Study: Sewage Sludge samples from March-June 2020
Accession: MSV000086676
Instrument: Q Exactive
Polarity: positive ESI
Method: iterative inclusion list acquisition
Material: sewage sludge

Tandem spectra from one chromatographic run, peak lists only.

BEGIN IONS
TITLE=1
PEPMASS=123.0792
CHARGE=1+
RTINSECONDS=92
56.966 7
72.938 100
82.959 7
90.948 31
113.132 8
113.964 11
END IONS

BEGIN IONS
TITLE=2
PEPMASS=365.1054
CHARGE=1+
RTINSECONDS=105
134.019 21
164.930 33
180.904 100
196.878 42
205.815 20
260.845 28
END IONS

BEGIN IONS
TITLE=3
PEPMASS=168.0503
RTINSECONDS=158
74.007 16
78.968 100
120.012 60
150.988 24
END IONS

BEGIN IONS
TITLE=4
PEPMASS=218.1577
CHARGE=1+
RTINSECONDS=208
55.055 7
70.066 6
72.082 100
73.085 59
218.158 13
END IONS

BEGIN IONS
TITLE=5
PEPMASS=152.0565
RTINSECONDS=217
80.922 4
107.960 12
152.057 100
END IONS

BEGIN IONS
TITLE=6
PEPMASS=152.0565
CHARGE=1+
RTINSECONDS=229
63.950 5
107.103 6
107.960 18
152.056 100
END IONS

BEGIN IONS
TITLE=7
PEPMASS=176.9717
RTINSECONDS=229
58.012 4
128.951 6
132.044 8
132.081 13
160.075 100
END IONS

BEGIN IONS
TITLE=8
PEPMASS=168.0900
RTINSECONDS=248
103.055 4
120.081 100
121.084 26
122.088 78
133.055 4
168.092 6
END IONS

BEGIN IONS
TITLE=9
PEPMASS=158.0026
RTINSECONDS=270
55.019 4
84.081 9
97.008 40
106.992 22
125.003 100
130.065 7
END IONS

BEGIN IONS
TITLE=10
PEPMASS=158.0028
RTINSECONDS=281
70.066 4
97.008 34
106.992 22
112.112 5
125.003 100
END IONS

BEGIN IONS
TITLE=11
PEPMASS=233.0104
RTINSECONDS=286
56.050 9
74.061 100
86.097 20
132.102 27
187.144 15
215.139 8
END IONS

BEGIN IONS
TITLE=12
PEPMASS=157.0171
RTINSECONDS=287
56.966 100
70.066 9
71.069 8
86.097 14
115.964 4
END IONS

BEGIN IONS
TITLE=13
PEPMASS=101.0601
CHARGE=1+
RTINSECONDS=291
55.055 100
59.050 29
83.050 19
101.060 34
END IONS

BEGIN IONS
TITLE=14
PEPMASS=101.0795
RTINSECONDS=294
55.055 100
59.050 28
83.050 18
101.079 19
END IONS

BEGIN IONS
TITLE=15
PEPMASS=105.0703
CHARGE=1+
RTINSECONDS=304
53.040 1
79.055 19
95.050 9
103.055 14
105.070 100
END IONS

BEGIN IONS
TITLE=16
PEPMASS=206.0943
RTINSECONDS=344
119.069 8
145.084 11
146.060 16
147.063 58
160.095 7
171.063 4
189.074 100
END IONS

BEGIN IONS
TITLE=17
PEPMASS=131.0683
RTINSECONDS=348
71.930 32
72.938 19
85.077 10
89.940 21
90.949 5
107.951 46
114.056 5
125.961 99
131.068 100
END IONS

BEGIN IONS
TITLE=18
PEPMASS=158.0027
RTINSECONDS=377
78.998 4
97.008 35
106.992 21
125.003 100
END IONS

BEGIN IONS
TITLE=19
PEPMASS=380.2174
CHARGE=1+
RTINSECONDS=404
72.082 100
91.987 5
100.060 5
149.085 6
161.130 6
171.149 35
199.143 18
290.205 6
END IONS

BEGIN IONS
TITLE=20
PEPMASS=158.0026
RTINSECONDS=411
78.998 5
97.008 31
106.992 23
125.003 100
END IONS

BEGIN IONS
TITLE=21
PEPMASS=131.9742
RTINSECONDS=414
69.071 4
72.081 4
72.938 11
86.097 100
90.904 37
113.964 6
121.967 7
122.019 11
END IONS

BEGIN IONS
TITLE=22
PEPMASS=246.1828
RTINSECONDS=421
69.071 9
86.097 100
87.100 66
END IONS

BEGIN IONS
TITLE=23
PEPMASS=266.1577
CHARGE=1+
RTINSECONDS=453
55.055 6
72.082 100
73.078 6
73.085 44
120.081 6
121.084 12
166.086 6
167.090 9
266.158 5
END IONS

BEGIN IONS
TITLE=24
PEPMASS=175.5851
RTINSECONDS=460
72.081 31
92.010 32
98.097 79
98.126 27
122.898 28
138.022 35
140.901 25
147.064 60
153.084 100
168.992 33
END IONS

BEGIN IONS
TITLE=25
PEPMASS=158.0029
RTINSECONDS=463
97.008 34
106.992 18
125.003 100
END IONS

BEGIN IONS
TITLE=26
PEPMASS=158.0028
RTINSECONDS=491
78.997 6
97.008 39
106.992 18
125.003 100
END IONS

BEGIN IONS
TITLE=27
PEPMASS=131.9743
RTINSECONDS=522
62.930 7
69.071 6
72.082 5
72.938 5
86.097 100
90.904 36
113.964 6
121.966 8
122.020 8
END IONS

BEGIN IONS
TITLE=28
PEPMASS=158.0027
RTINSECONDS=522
97.008 38
106.992 23
125.003 100
158.003 4
END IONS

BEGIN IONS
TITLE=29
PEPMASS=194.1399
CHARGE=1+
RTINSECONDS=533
58.066 3
92.011 3
109.909 2
133.926 3
135.044 17
149.059 5
159.067 3
166.042 3
167.969 4
188.925 11
194.140 100
END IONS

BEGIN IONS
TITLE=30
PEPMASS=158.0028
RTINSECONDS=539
75.709 5
97.008 44
106.992 27
125.003 100
END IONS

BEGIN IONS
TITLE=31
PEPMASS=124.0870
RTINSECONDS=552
54.035 5
55.935 8
61.960 5
64.020 6
72.938 9
83.061 6
91.949 5
95.049 15
96.053 95
124.087 100
END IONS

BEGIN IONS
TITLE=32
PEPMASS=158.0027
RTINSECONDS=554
97.008 36
106.992 23
125.003 100
END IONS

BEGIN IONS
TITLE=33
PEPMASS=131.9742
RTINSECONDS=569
72.082 5
72.938 6
86.097 100
88.005 15
89.002 7
90.904 44
97.010 15
98.008 10
99.004 5
100.927 4
108.914 5
113.964 6
115.964 4
121.966 12
122.019 14
131.974 5
END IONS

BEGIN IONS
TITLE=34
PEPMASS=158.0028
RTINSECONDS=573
78.998 5
97.008 49
106.993 22
125.003 100
END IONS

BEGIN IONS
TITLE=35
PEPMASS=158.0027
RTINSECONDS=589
97.008 31
106.993 23
125.003 100
END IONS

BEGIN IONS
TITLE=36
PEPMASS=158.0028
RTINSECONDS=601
97.008 32
106.992 20
125.003 100
END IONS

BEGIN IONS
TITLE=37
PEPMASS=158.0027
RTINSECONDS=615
78.998 5
97.008 35
106.992 21
125.003 100
END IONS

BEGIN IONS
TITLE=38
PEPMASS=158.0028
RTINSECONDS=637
97.008 36
106.992 26
125.003 100
END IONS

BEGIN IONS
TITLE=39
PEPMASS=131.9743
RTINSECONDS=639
86.097 100
88.005 12
90.904 42
90.948 5
92.013 5
97.010 15
98.007 8
107.026 8
113.964 7
115.964 5
121.966 5
122.019 12
131.975 5
END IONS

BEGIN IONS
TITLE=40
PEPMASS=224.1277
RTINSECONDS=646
79.055 29
92.013 35
93.070 76
121.065 40
153.957 28
155.974 68
165.055 100
177.957 82
200.973 75
END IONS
